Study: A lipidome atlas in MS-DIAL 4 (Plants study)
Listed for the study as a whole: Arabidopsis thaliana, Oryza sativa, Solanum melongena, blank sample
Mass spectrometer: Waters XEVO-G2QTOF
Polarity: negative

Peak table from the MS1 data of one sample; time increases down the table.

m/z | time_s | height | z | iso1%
121.0525 | 497 | 3.2e2 | - | -
102.9328 | 497 | 2.7e2 | - | -
258.8994 | 497 | 2.6e2 | - | -
110.0392 | 497 | 2.5e2 | - | -
123.0576 | 497 | 4.1e2 | - | -
144.8815 | 497 | 4.6e2 | - | -
696.4756 | 497 | 3.2e2 | - | -
142.8830 | 497 | 3.1e2 | - | -
986.8186 | 497 | 5.7e2 | 1 | 34
975.7801 | 498 | 3.2e2 | - | -
201.9550 | 498 | 5.6e2 | - | -
137.0404 | 498 | 3.1e2 | - | -
124.0513 | 499 | 5.8e2 | - | -
937.5334 | 499 | 4.0e2 | - | -
221.8465 | 499 | 2.7e2 | - | -
985.8078 | 499 | 5.8e2 | - | -
127.0517 | 499 | 5.1e2 | - | -
112.9831 | 499 | 2.6e2 | - | -
197.8087 | 499 | 6.1e2 | - | -
322.7102 | 499 | 2.6e2 | - | -
130.0434 | 499 | 2.5e2 | - | -
148.0512 | 500 | 3.9e2 | - | -
195.8103 | 500 | 3.7e2 | - | -
243.9531 | 500 | 2.4e2 | - | -
231.9322 | 500 | 3.2e2 | - | -
485.2829 | 500 | 2.8e2 | - | -
697.4878 | 500 | 2.6e2 | - | -
162.8891 | 500 | 2.5e2 | - | -
187.9411 | 501 | 3.9e2 | - | -
110.0368 | 501 | 3.0e2 | - | -
123.0575 | 501 | 2.9e2 | - | -
669.4517 | 502 | 7.0e2 | - | -
142.8801 | 502 | 4.1e2 | - | -
692.4390 | 502 | 3.7e2 | - | -
245.9477 | 502 | 2.6e2 | - | -
322.7161 | 502 | 2.4e2 | - | -
136.0480 | 502 | 2.4e2 | - | -
257.8187 | 502 | 6.6e2 | - | -
255.8226 | 502 | 3.8e2 | - | -
122.0365 | 502 | 2.5e2 | - | -
255.8271 | 503 | 3.3e2 | - | -
101.9343 | 503 | 4.8e2 | - | -
697.4780 | 503 | 4.3e2 | - | -
938.5401 | 504 | 2.4e2 | - | -
120.0161 | 504 | 4.2e2 | - | -
781.7500 | 504 | 4.2e2 | - | -
672.4753 | 504 | 3.8e2 | 1 | 52
219.8469 | 504 | 3.4e2 | - | -
150.0650 | 504 | 3.1e2 | - | -
127.0523 | 504 | 3.0e2 | - | -
187.9420 | 505 | 3.6e2 | - | -
696.4734 | 505 | 3.4e2 | - | -
134.8961 | 505 | 2.9e2 | - | -
146.9657 | 505 | 2.8e2 | - | -
485.2928 | 506 | 3.1e2 | - | -
144.8821 | 506 | 4.8e2 | - | -
986.8215 | 506 | 2.6e2 | - | -
669.4509 | 506 | 5.1e2 | 1 | 61
144.9239 | 506 | 3.7e2 | - | -
377.2651 | 506 | 2.6e2 | - | -
106.0416 | 507 | 4.9e2 | - | -
159.9774 | 507 | 5.0e2 | - | -
245.9485 | 507 | 2.9e2 | - | -
125.0392 | 507 | 2.7e2 | - | -
485.2813 | 508 | 3.7e2 | - | -
162.8918 | 508 | 2.9e2 | - | -
124.0517 | 509 | 5.3e2 | - | -
144.8816 | 509 | 4.7e2 | - | -
137.0114 | 509 | 3.0e2 | - | -
113.0005 | 509 | 2.6e2 | - | -
231.9325 | 509 | 4.9e2 | - | -
255.8225 | 510 | 3.4e2 | - | -
142.8791 | 510 | 2.9e2 | - | -
127.0516 | 511 | 3.9e2 | - | -
187.9453 | 511 | 3.7e2 | - | -
195.8100 | 511 | 3.2e2 | - | -
189.8642 | 511 | 2.8e2 | - | -
201.9571 | 511 | 2.7e2 | - | -
669.4482 | 511 | 4.9e2 | - | -
106.0412 | 511 | 3.5e2 | - | -
224.8962 | 511 | 3.1e2 | - | -
938.5350 | 511 | 3.0e2 | - | -
101.9320 | 511 | 3.0e2 | - | -
160.8946 | 511 | 2.6e2 | - | -
136.0538 | 511 | 2.6e2 | - | -
999.8308 | 511 | 3.7e2 | - | -
150.0673 | 511 | 2.7e2 | - | -
697.4776 | 512 | 5.6e2 | - | -
320.7150 | 512 | 3.0e2 | - | -
1000.8097 | 512 | 4.4e2 | - | -
952.5052 | 512 | 2.7e2 | - | -
197.8104 | 512 | 2.8e2 | - | -
134.0393 | 512 | 2.7e2 | - | -
951.5105 | 513 | 2.8e2 | - | -
938.5414 | 513 | 3.7e2 | - | -
219.8440 | 513 | 3.5e2 | - | -
763.4557 | 513 | 2.6e2 | - | -
669.4568 | 513 | 5.8e2 | - | -
672.4674 | 513 | 4.0e2 | - | -
197.8087 | 513 | 3.7e2 | - | -
1000.8288 | 514 | 4.3e2 | - | -
693.4458 | 514 | 4.1e2 | 1 | 55
937.5371 | 514 | 5.1e2 | - | -
257.8194 | 514 | 4.1e2 | - | -
110.0383 | 514 | 2.7e2 | - | -
137.0102 | 514 | 2.6e2 | - | -
694.4574 | 514 | 5.4e2 | - | -
999.8370 | 514 | 3.9e2 | - | -
121.0418 | 515 | 3.1e2 | - | -
485.2859 | 515 | 3.0e2 | - | -
123.0571 | 515 | 5.5e2 | - | -
939.5269 | 515 | 3.4e2 | - | -
158.8937 | 515 | 2.5e2 | - | -
142.8834 | 515 | 3.6e2 | - | -
150.0649 | 515 | 3.4e2 | - | -
112.9849 | 515 | 2.9e2 | - | -
696.4664 | 515 | 2.7e2 | - | -
116.9262 | 516 | 2.4e2 | - | -
148.0543 | 516 | 3.9e2 | - | -
144.9256 | 516 | 3.3e2 | - | -
322.7157 | 516 | 2.6e2 | - | -
670.4611 | 517 | 3.1e2 | - | -
139.0514 | 517 | 2.6e2 | - | -
226.8997 | 517 | 2.5e2 | - | -
162.8955 | 517 | 3.6e2 | - | -
136.0510 | 518 | 4.1e2 | - | -
485.2841 | 518 | 3.4e2 | - | -
195.8100 | 518 | 2.7e2 | - | -
159.9769 | 518 | 6.1e2 | - | -
245.9479 | 518 | 3.7e2 | - | -
672.4747 | 519 | 3.7e2 | - | -
197.8082 | 519 | 3.0e2 | - | -
255.8244 | 519 | 2.9e2 | - | -
185.9128 | 519 | 2.7e2 | - | -
245.9502 | 520 | 4.1e2 | - | -
485.2840 | 520 | 2.6e2 | - | -
160.8885 | 520 | 3.0e2 | - | -
257.8221 | 520 | 2.8e2 | - | -
231.9316 | 521 | 4.8e2 | - | -
101.9355 | 521 | 4.5e2 | - | -
377.2821 | 521 | 2.5e2 | - | -
159.9770 | 521 | 5.6e2 | - | -
115.9181 | 522 | 3.6e2 | - | -
697.4728 | 522 | 3.1e2 | - | -
669.4553 | 522 | 5.4e2 | - | -
297.8738 | 522 | 3.4e2 | - | -
110.0377 | 523 | 3.4e2 | - | -
937.5385 | 523 | 3.4e2 | - | -
142.8830 | 523 | 3.8e2 | - | -
693.4555 | 523 | 5.3e2 | - | -
673.4836 | 523 | 4.1e2 | - | -
159.8950 | 523 | 3.4e2 | - | -
123.0561 | 523 | 3.9e2 | - | -
150.0673 | 523 | 3.5e2 | - | -
672.4673 | 523 | 3.5e2 | - | -
1149.9174 | 524 | 3.3e2 | - | -
144.8812 | 524 | 4.3e2 | - | -
231.9338 | 524 | 3.5e2 | - | -
116.9290 | 524 | 2.7e2 | - | -
257.8185 | 524 | 3.6e2 | - | -
148.0502 | 525 | 5.0e2 | - | -
120.0566 | 525 | 3.7e2 | - | -
160.9739 | 525 | 3.9e2 | - | -
732.4350 | 525 | 2.9e2 | - | -
102.9338 | 526 | 2.6e2 | - | -
669.4474 | 526 | 6.4e2 | - | -
221.8427 | 526 | 2.5e2 | - | -
144.9224 | 526 | 3.2e2 | - | -
255.8204 | 526 | 3.0e2 | - | -
320.7196 | 526 | 2.7e2 | - | -
231.9319 | 527 | 4.6e2 | - | -
245.9475 | 527 | 3.0e2 | - | -
156.9784 | 527 | 2.7e2 | - | -
145.0535 | 527 | 2.8e2 | - | -
672.4714 | 527 | 4.0e2 | - | -
257.8206 | 528 | 3.3e2 | - | -
195.8096 | 528 | 3.2e2 | - | -
144.8843 | 528 | 3.1e2 | - | -
258.9018 | 528 | 2.8e2 | - | -
137.0368 | 528 | 2.6e2 | - | -
938.5336 | 528 | 3.9e2 | - | -
123.0563 | 528 | 3.1e2 | - | -
121.0435 | 528 | 3.3e2 | - | -
694.4526 | 529 | 2.9e2 | - | -
693.4632 | 529 | 6.4e2 | - | -
150.0653 | 529 | 3.7e2 | - | -
144.9226 | 529 | 2.9e2 | - | -
124.0536 | 529 | 3.7e2 | - | -
120.0550 | 529 | 2.4e2 | - | -
693.4509 | 529 | 5.7e2 | - | -
110.0372 | 530 | 3.2e2 | - | -
937.5351 | 530 | 2.8e2 | - | -
136.0520 | 530 | 4.7e2 | - | -
146.9653 | 530 | 4.5e2 | - | -
694.4611 | 530 | 2.9e2 | - | -
125.0356 | 531 | 2.8e2 | - | -
187.9401 | 531 | 5.5e2 | - | -
112.9846 | 531 | 3.1e2 | - | -
134.0357 | 531 | 4.2e2 | - | -
696.4773 | 531 | 4.1e2 | - | -
